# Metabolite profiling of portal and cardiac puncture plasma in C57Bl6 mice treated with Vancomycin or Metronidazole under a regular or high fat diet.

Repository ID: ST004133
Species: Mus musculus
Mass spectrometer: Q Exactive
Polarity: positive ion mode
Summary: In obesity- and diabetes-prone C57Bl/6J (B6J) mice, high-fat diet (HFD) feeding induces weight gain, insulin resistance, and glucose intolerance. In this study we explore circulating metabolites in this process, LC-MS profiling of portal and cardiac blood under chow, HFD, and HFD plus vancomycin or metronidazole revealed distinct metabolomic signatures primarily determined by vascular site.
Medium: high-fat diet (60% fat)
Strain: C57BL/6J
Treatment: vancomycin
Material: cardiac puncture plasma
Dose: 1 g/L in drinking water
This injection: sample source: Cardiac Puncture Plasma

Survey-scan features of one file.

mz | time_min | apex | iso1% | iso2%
180.085 | 4.92 | 9.1e6 | 7 | -
137.045 | 4.93 | 1.5e8 | - | -
533.322 | 4.94 | 3.3e6 | - | -
79.021 | 4.96 | 1.5e9 | 2 | -
203.051 | 4.98 | 4.0e7 | 7 | 1
269.086 | 4.98 | 1.1e7 | 13 | -
153.065 | 5.00 | 3.6e7 | 7 | -
79.021 | 5.01 | 8.6e8 | - | -
81.016 | 5.01 | 3.9e7 | - | -
627.529 | 5.02 | 1.5e7 | 47 | -
81.016 | 5.04 | 3.1e7 | - | -
79.021 | 5.08 | 4.8e8 | - | -
268.102 | 5.09 | 2.3e7 | 10 | 1
79.021 | 5.10 | 4.3e8 | - | -
79.021 | 5.12 | 3.9e8 | - | -
79.021 | 5.13 | 3.6e8 | - | -
81.016 | 5.15 | 1.7e7 | - | -
80.024 | 5.16 | 7.0e6 | - | -
81.016 | 5.17 | 1.6e7 | - | -
79.021 | 5.17 | 2.9e8 | - | -
79.021 | 5.18 | 3.1e8 | - | -
79.021 | 5.20 | 2.7e8 | - | -
257.072 | 5.21 | 1.0e7 | - | -
79.021 | 5.22 | 2.4e8 | - | -
81.016 | 5.25 | 1.1e7 | - | -
80.024 | 5.27 | 4.6e6 | 12 | -
80.024 | 5.28 | 4.2e6 | 10 | -
79.021 | 5.31 | 1.8e8 | - | -
79.021 | 5.34 | 1.7e8 | - | -
79.021 | 5.38 | 1.5e8 | - | -
81.016 | 5.40 | 7.1e6 | - | -
81.016 | 5.44 | 6.7e6 | - | -
244.077 | 5.44 | 3.2e6 | 8 | -
79.021 | 5.46 | 1.3e8 | - | -
81.016 | 5.49 | 6.2e6 | - | -
776.551 | 5.49 | 6.1e6 | 46 | -
79.021 | 5.50 | 1.0e8 | - | -
79.021 | 5.51 | 9.7e7 | - | -
752.551 | 5.52 | 3.6e6 | 45 | -
748.520 | 5.53 | 5.4e6 | 50 | -
79.021 | 5.55 | 8.2e7 | - | -
79.021 | 5.56 | 8.7e7 | - | -
768.546 | 5.57 | 8.0e6 | 47 | 12
326.375 | 5.57 | 2.4e7 | 23 | 2
385.085 | 5.57 | 3.3e6 | 16 | 8
764.515 | 5.58 | 7.2e6 | 47 | -
79.021 | 5.59 | 8.1e7 | - | -
740.516 | 5.60 | 3.3e6 | 45 | -
360.359 | 5.61 | 5.6e6 | 26 | 4
298.344 | 5.63 | 6.2e6 | 22 | 2
744.547 | 5.65 | 6.0e6 | 47 | 17
79.021 | 5.65 | 8.2e7 | - | -
81.016 | 5.65 | 4.1e6 | - | -
332.328 | 5.65 | 2.8e7 | 24 | 3
79.021 | 5.69 | 7.9e7 | - | -
81.016 | 5.69 | 3.9e6 | - | -
304.297 | 5.71 | 6.4e6 | 22 | 2
79.021 | 5.72 | 7.5e7 | - | -
368.422 | 5.78 | 3.5e6 | 26 | 4
79.021 | 5.79 | 6.8e7 | - | -
494.209 | 5.80 | 1.5e7 | 27 | 3
79.021 | 5.82 | 6.4e7 | - | -
74.096 | 5.86 | 3.2e6 | - | -
79.021 | 5.86 | 5.9e7 | - | -
79.021 | 5.90 | 5.6e7 | - | -
79.021 | 5.92 | 5.6e7 | - | -
74.096 | 5.93 | 3.4e6 | - | -
214.251 | 5.95 | 2.6e7 | 14 | 1
309.055 | 5.96 | 9.5e6 | 11 | 8
79.021 | 5.99 | 5.2e7 | - | -
487.175 | 5.99 | 4.3e6 | 19 | 4
74.096 | 5.99 | 3.9e6 | - | -
217.153 | 6.00 | 3.9e6 | - | -
79.021 | 6.01 | 4.8e7 | - | -
244.091 | 6.02 | 6.8e6 | - | -
112.050 | 6.02 | 5.4e6 | - | -
266.073 | 6.03 | 5.2e6 | 9 | 1
387.081 | 6.05 | 2.1e8 | 18 | 8
130.158 | 6.07 | 1.5e8 | 0 | -
131.162 | 6.07 | 1.3e7 | 4 | -
203.138 | 6.09 | 9.5e6 | 9 | -
74.096 | 6.10 | 3.8e6 | - | -
79.021 | 6.12 | 4.1e7 | - | -
112.050 | 6.13 | 6.2e6 | 5 | 1
223.106 | 6.13 | 5.9e6 | 11 | 1
455.185 | 6.13 | 3.8e6 | 18 | 3
79.021 | 6.15 | 3.9e7 | 2 | -
74.096 | 6.17 | 4.4e6 | 5 | -
104.061 | 6.20 | 5.9e6 | - | -
543.236 | 6.20 | 5.5e6 | - | -
104.061 | 6.21 | 1.3e7 | - | -
121.087 | 6.22 | 4.3e6 | - | -
103.053 | 6.23 | 4.5e6 | - | -
121.087 | 6.23 | 6.0e6 | - | -
204.048 | 6.24 | 6.7e9 | 8 | 4
118.064 | 6.24 | 3.5e6 | - | -
187.021 | 6.24 | 1.0e8 | 8 | 4
228.047 | 6.24 | 3.3e7 | 11 | -
104.061 | 6.24 | 1.8e7 | 10 | -
222.058 | 6.24 | 7.2e6 | - | -
245.074 | 6.25 | 1.4e8 | 11 | 5
126.021 | 6.25 | 1.1e8 | - | -
167.015 | 6.25 | 4.7e6 | - | -
329.061 | 6.25 | 1.5e8 | 13 | 9
417.128 | 6.25 | 4.0e6 | - | -
579.088 | 6.27 | 6.4e6 | 26 | -
454.075 | 6.27 | 3.6e6 | - | -
230.083 | 6.27 | 3.5e6 | - | -
126.021 | 6.27 | 2.5e8 | - | -
704.101 | 6.28 | 5.9e6 | - | -
126.021 | 6.29 | 3.1e8 | 0 | 5
626.075 | 6.29 | 4.2e6 | 18 | 19
251.035 | 6.29 | 4.6e7 | 4 | 10
127.024 | 6.29 | 6.9e6 | - | -
501.063 | 6.29 | 5.0e6 | - | -
74.096 | 6.30 | 4.5e6 | - | -
526.290 | 6.31 | 4.3e6 | - | -
79.021 | 6.31 | 3.1e7 | 2 | -
135.080 | 6.31 | 1.0e7 | 11 | -
148.003 | 6.32 | 8.7e6 | 3 | -
152.106 | 6.32 | 3.8e6 | 11 | -
74.096 | 6.32 | 5.2e6 | - | -
79.021 | 6.33 | 3.1e7 | - | -
216.067 | 6.34 | 6.7e6 | 8 | -
79.021 | 6.36 | 2.9e7 | - | -
526.290 | 6.38 | 4.7e6 | 31 | 6
243.078 | 6.40 | 1.1e7 | 10 | -
202.052 | 6.40 | 2.0e8 | 8 | -
403.096 | 6.40 | 9.9e6 | 18 | 8
482.321 | 6.40 | 8.2e6 | 23 | -
185.026 | 6.40 | 6.2e6 | - | -
502.290 | 6.40 | 5.7e6 | 27 | -
604.141 | 6.40 | 3.2e6 | 27 | -
413.284 | 6.42 | 3.3e7 | 20 | 3
79.021 | 6.43 | 2.5e7 | - | -
397.289 | 6.45 | 8.0e6 | 21 | 3
478.290 | 6.45 | 4.0e6 | 23 | -
454.290 | 6.47 | 6.5e6 | 24 | 4
309.178 | 6.48 | 3.0e8 | 17 | 2
331.160 | 6.48 | 1.6e7 | 17 | 2
429.306 | 6.49 | 5.5e6 | - | -
427.300 | 6.51 | 2.0e8 | 22 | -
171.148 | 6.51 | 3.6e6 | 9 | -
79.021 | 6.52 | 2.2e7 | - | -
79.021 | 6.53 | 2.2e7 | - | -
74.096 | 6.54 | 5.5e6 | - | -
79.021 | 6.57 | 1.7e7 | - | -
136.047 | 6.57 | 3.5e6 | 4 | -
445.310 | 6.57 | 2.3e7 | 22 | 3
114.066 | 6.58 | 5.5e7 | 4 | -
79.021 | 6.59 | 1.5e7 | - | -
188.069 | 6.65 | 1.2e7 | 11 | 1
86.950 | 6.65 | 5.3e6 | - | -
205.096 | 6.66 | 2.7e7 | 11 | -
79.021 | 6.66 | 1.1e7 | - | -
782.562 | 6.66 | 2.0e8 | 49 | -
86.950 | 6.66 | 7.3e6 | - | -
86.948 | 6.66 | 5.4e6 | - | -
780.546 | 6.66 | 4.9e6 | 47 | -
87.061 | 6.66 | 3.6e6 | - | -
768.582 | 6.66 | 3.4e6 | - | -
87.397 | 6.68 | 4.4e6 | - | -
784.575 | 6.69 | 5.3e7 | 45 | -
786.593 | 6.70 | 2.2e8 | 49 | 17
87.398 | 6.70 | 8.3e6 | - | -
87.509 | 6.70 | 3.9e6 | - | -
429.315 | 6.70 | 6.2e6 | 22 | -
87.396 | 6.71 | 5.6e6 | - | -
772.577 | 6.71 | 4.5e6 | 49 | -
84.282 | 6.73 | 5.9e6 | - | -
84.395 | 6.74 | 4.8e6 | - | -
84.393 | 6.74 | 4.0e6 | - | -
84.282 | 6.74 | 7.3e6 | - | -
758.562 | 6.74 | 3.2e8 | 48 | -
84.282 | 6.74 | 8.7e6 | - | -
756.546 | 6.74 | 7.6e6 | 48 | -
84.283 | 6.75 | 1.2e7 | - | -
84.395 | 6.76 | 5.5e6 | - | -
84.393 | 6.76 | 4.0e6 | - | -
762.586 | 6.78 | 1.1e7 | 35 | -
746.599 | 6.78 | 4.5e6 | 43 | 11
158.091 | 6.78 | 4.0e6 | - | -
732.548 | 6.79 | 9.4e6 | 46 | -
734.563 | 6.79 | 3.1e7 | 46 | 12
158.091 | 6.81 | 5.9e6 | 7 | -
79.021 | 6.82 | 1.3e7 | - | -
166.085 | 6.83 | 4.6e7 | - | -
74.096 | 6.83 | 8.7e6 | - | -
166.085 | 6.85 | 5.6e7 | 9 | -
120.080 | 6.85 | 1.2e7 | 9 | -
128.130 | 6.85 | 4.3e6 | 8 | -
174.135 | 6.86 | 3.5e7 | 10 | -
79.021 | 6.86 | 1.4e7 | - | -
173.129 | 6.86 | 3.5e6 | - | -
74.096 | 6.87 | 1.2e7 | 6 | -
74.096 | 6.89 | 1.3e7 | - | -
79.021 | 6.90 | 1.2e7 | - | -
74.096 | 6.92 | 1.4e7 | 0 | -
171.148 | 6.94 | 1.1e8 | - | -
79.021 | 6.96 | 1.2e7 | - | -
182.080 | 6.97 | 1.9e7 | 9 | -
171.148 | 6.97 | 4.8e8 | 10 | -
193.130 | 6.97 | 1.1e8 | 9 | -
363.270 | 6.97 | 2.6e7 | 18 | 2
341.288 | 6.97 | 4.3e6 | 21 | 15
172.145 | 6.97 | 3.4e6 | 7 | -
72.080 | 6.98 | 3.3e6 | - | -
74.096 | 7.00 | 1.4e7 | - | -
74.096 | 7.01 | 1.5e7 | - | -
102.127 | 7.03 | 3.4e6 | - | -
74.096 | 7.03 | 1.5e7 | 5 | -
74.096 | 7.04 | 1.6e7 | 5 | -
79.021 | 7.04 | 1.1e7 | - | -
74.096 | 7.05 | 1.6e7 | 5 | -
79.021 | 7.06 | 1.1e7 | - | -
86.096 | 7.06 | 3.3e6 | - | -
132.101 | 7.07 | 2.7e7 | - | -
132.101 | 7.09 | 6.5e7 | 7 | -
74.096 | 7.09 | 1.7e7 | 5 | -
176.065 | 7.09 | 3.4e6 | 6 | -
86.096 | 7.10 | 1.2e7 | 5 | -
86.096 | 7.11 | 1.1e7 | - | -
79.021 | 7.13 | 1.0e7 | - | -
74.096 | 7.14 | 2.1e7 | 5 | -
150.057 | 7.15 | 6.0e6 | - | -
79.021 | 7.16 | 1.0e7 | - | -
74.096 | 7.16 | 2.1e7 | - | -
785.645 | 7.17 | 7.6e6 | 50 | -
150.057 | 7.18 | 1.4e7 | 6 | 4
284.242 | 7.20 | 8.2e6 | 14 | 1
74.096 | 7.21 | 1.3e7 | 0 | -
86.096 | 7.21 | 7.1e6 | 5 | -
787.661 | 7.21 | 6.4e6 | - | -
132.101 | 7.23 | 4.1e7 | 7 | -
86.096 | 7.23 | 8.5e6 | 5 | -
79.021 | 7.24 | 9.3e6 | - | -
731.600 | 7.25 | 4.1e6 | 45 | 12
74.096 | 7.26 | 1.3e7 | - | -
74.096 | 7.28 | 1.4e7 | 5 | -
74.096 | 7.29 | 1.3e7 | 5 | -
79.021 | 7.30 | 8.5e6 | - | -
74.096 | 7.31 | 1.2e7 | 5 | -
703.568 | 7.31 | 3.2e7 | 42 | 10
701.553 | 7.31 | 6.1e6 | 42 | -
90.976 | 7.34 | 3.2e6 | - | -
79.021 | 7.35 | 8.8e6 | - | -
74.096 | 7.35 | 1.3e7 | 4 | -
90.976 | 7.35 | 1.9e7 | - | -
74.096 | 7.36 | 1.1e7 | 5 | -
725.550 | 7.36 | 5.1e6 | 46 | -
770.843 | 7.41 | 7.2e6 | 14 | 5
362.923 | 7.41 | 3.9e7 | 6 | 2
430.911 | 7.41 | 3.7e7 | 7 | 2
566.884 | 7.41 | 1.4e7 | 9 | 4
634.871 | 7.41 | 1.1e7 | - | -
702.857 | 7.41 | 9.8e6 | 11 | -
90.976 | 7.42 | 1.1e8 | 1 | -
158.963 | 7.42 | 7.5e7 | 2 | 1
294.936 | 7.42 | 2.2e7 | 5 | 2
226.950 | 7.43 | 2.5e8 | 3 | 1
498.898 | 7.43 | 2.1e7 | - | -
74.096 | 7.44 | 6.9e6 | - | -
90.976 | 7.45 | 9.0e7 | - | -
79.021 | 7.45 | 6.9e6 | - | -
90.976 | 7.47 | 5.8e7 | - | -
74.096 | 7.48 | 1.5e7 | - | -
79.021 | 7.49 | 8.4e6 | - | -
74.096 | 7.49 | 1.5e7 | 5 | -
79.021 | 7.50 | 8.4e6 | - | -
118.085 | 7.52 | 3.1e7 | - | -
74.096 | 7.52 | 1.4e7 | 5 | -
126.136 | 7.52 | 6.1e6 | - | -
298.023 | 7.52 | 4.4e6 | 7 | 1
79.021 | 7.53 | 8.5e6 | - | -
162.049 | 7.53 | 1.8e7 | 6 | -
118.086 | 7.54 | 4.4e7 | 6 | -
72.080 | 7.54 | 6.5e6 | 7 | -
79.021 | 7.55 | 8.8e6 | - | -
126.136 | 7.55 | 1.9e7 | 6 | 1
170.099 | 7.55 | 4.3e6 | 5 | -
80.130 | 7.56 | 3.8e6 | 4 | -
74.096 | 7.57 | 1.2e7 | - | -
104.106 | 7.57 | 8.8e6 | - | -
104.106 | 7.59 | 1.2e7 | - | -
590.317 | 7.60 | 3.3e6 | 34 | -
358.205 | 7.60 | 6.0e7 | 16 | 2
568.335 | 7.60 | 1.4e7 | 33 | 7
380.187 | 7.60 | 4.3e6 | 16 | 2
102.127 | 7.60 | 4.0e6 | - | -
104.106 | 7.61 | 1.5e7 | - | -
79.021 | 7.62 | 9.2e6 | - | -
552.399 | 7.62 | 3.5e6 | 32 | 6
546.352 | 7.63 | 6.4e6 | 28 | -
566.318 | 7.64 | 4.6e6 | 31 | -
544.337 | 7.64 | 2.8e7 | 31 | -
74.096 | 7.65 | 1.1e7 | - | -
522.352 | 7.66 | 1.2e7 | 29 | -
560.307 | 7.67 | 4.1e6 | 27 | -
104.106 | 7.69 | 1.9e7 | - | -
274.871 | 7.69 | 6.7e6 | 4 | 22
206.884 | 7.70 | 2.8e7 | 2 | 20
292.843 | 7.70 | 8.9e6 | 4 | 11
458.767 | 7.70 | 4.0e6 | 6 | 43
542.728 | 7.70 | 3.7e6 | 7 | 49
122.924 | 7.71 | 7.3e7 | 1 | 15
290.845 | 7.71 | 3.1e7 | - | -
606.291 | 7.71 | 5.6e6 | 35 | 8
104.106 | 7.72 | 2.7e7 | 0 | -
646.283 | 7.72 | 6.1e6 | 35 | 16
562.323 | 7.73 | 5.9e7 | 29 | 8
104.106 | 7.73 | 2.3e7 | 0 | -
120.065 | 7.73 | 3.3e6 | - | -
524.368 | 7.74 | 1.0e8 | 29 | 5
79.021 | 7.74 | 7.0e6 | - | -
74.096 | 7.74 | 4.2e6 | - | -
582.291 | 7.75 | 1.7e7 | 31 | 5
546.352 | 7.76 | 6.1e6 | 29 | -
195.976 | 7.76 | 4.7e6 | 5 | 13
544.336 | 7.76 | 3.9e7 | 31 | -
560.307 | 7.77 | 1.5e7 | 29 | -
120.065 | 7.77 | 1.2e7 | 5 | 1
148.059 | 7.77 | 4.4e6 | 6 | -
74.096 | 7.78 | 7.9e6 | - | -
522.352 | 7.78 | 5.0e7 | 27 | -
79.021 | 7.78 | 7.8e6 | - | -
74.096 | 7.79 | 8.2e6 | - | -
510.353 | 7.79 | 4.9e6 | 32 | 5
558.291 | 7.82 | 1.9e7 | 28 | -
74.096 | 7.82 | 7.0e6 | - | -
520.337 | 7.82 | 1.5e8 | 29 | -
542.319 | 7.82 | 7.6e6 | 32 | -
106.049 | 7.83 | 6.4e6 | - | -
106.049 | 7.84 | 6.6e6 | 4 | -
496.337 | 7.85 | 3.1e8 | 27 | 5
534.292 | 7.85 | 2.7e7 | 27 | 7
522.342 | 7.85 | 5.4e6 | 11 | 2
104.106 | 7.85 | 4.9e6 | - | -
518.319 | 7.86 | 1.7e7 | 27 | -
104.106 | 7.90 | 9.1e6 | - | -
79.021 | 7.90 | 8.1e6 | - | -
494.321 | 7.90 | 6.6e6 | 24 | -
74.096 | 7.91 | 1.0e7 | - | -
90.054 | 7.91 | 6.4e6 | - | -
102.127 | 7.92 | 3.8e6 | - | -
79.021 | 7.95 | 7.9e6 | - | -
90.054 | 7.96 | 4.2e7 | 0 | 1
482.357 | 7.96 | 4.2e6 | 25 | 4
90.054 | 7.96 | 4.1e7 | 0 | -
134.018 | 7.96 | 4.4e6 | 4 | -
79.021 | 7.97 | 8.0e6 | - | -
74.096 | 7.97 | 1.0e7 | - | -
74.096 | 7.99 | 1.1e7 | - | -
74.096 | 8.02 | 1.1e7 | 0 | -
79.021 | 8.03 | 7.8e6 | - | -
74.096 | 8.03 | 1.1e7 | 0 | -
132.065 | 8.04 | 3.8e6 | 6 | -
102.127 | 8.04 | 3.7e6 | - | -
102.127 | 8.05 | 3.7e6 | - | -
232.153 | 8.06 | 2.3e7 | 11 | 1
133.060 | 8.09 | 6.3e6 | 4 | -
130.086 | 8.09 | 4.5e6 | 6 | -
76.039 | 8.09 | 4.4e6 | 3 | 1
74.096 | 8.12 | 1.1e7 | - | -
74.096 | 8.13 | 1.1e7 | 5 | -
74.096 | 8.15 | 1.1e7 | 5 | -
76.075 | 8.16 | 3.5e6 | 4 | -
169.057 | 8.16 | 1.1e7 | - | -
79.021 | 8.18 | 8.3e6 | - | -
102.127 | 8.18 | 3.5e6 | - | -
169.057 | 8.19 | 6.0e7 | - | -
116.070 | 8.19 | 2.2e7 | - | -
151.047 | 8.19 | 5.3e6 | 6 | -
152.031 | 8.19 | 4.7e6 | - | -
185.031 | 8.20 | 4.3e7 | 5 | 7
147.075 | 8.20 | 2.4e8 | 0 | 1
130.049 | 8.20 | 8.8e7 | 5 | 1
148.079 | 8.20 | 1.3e7 | 2 | -
170.061 | 8.21 | 3.4e6 | - | -
131.052 | 8.22 | 4.5e6 | - | -
116.070 | 8.23 | 1.0e8 | 5 | -
104.106 | 8.26 | 6.8e6 | 9 | -
74.096 | 8.26 | 1.0e7 | - | -
104.106 | 8.27 | 3.6e7 | - | -
74.096 | 8.28 | 1.0e7 | 0 | -
102.127 | 8.28 | 3.5e6 | - | -
104.106 | 8.29 | 1.4e8 | - | -
137.070 | 8.29 | 1.8e7 | 7 | -
74.096 | 8.29 | 9.7e6 | - | -
79.021 | 8.32 | 8.1e6 | - | -
104.106 | 8.33 | 3.9e8 | 0 | -
105.110 | 8.33 | 2.3e7 | 4 | -
79.021 | 8.35 | 7.4e6 | - | -
104.106 | 8.36 | 3.2e8 | - | -
218.137 | 8.37 | 9.1e6 | 11 | 1
102.127 | 8.37 | 3.3e6 | - | -
74.096 | 8.38 | 9.6e6 | - | -
74.096 | 8.39 | 1.0e7 | - | -
74.096 | 8.40 | 1.1e7 | - | -
160.132 | 8.40 | 6.0e6 | 8 | -
132.076 | 8.42 | 1.9e8 | - | -
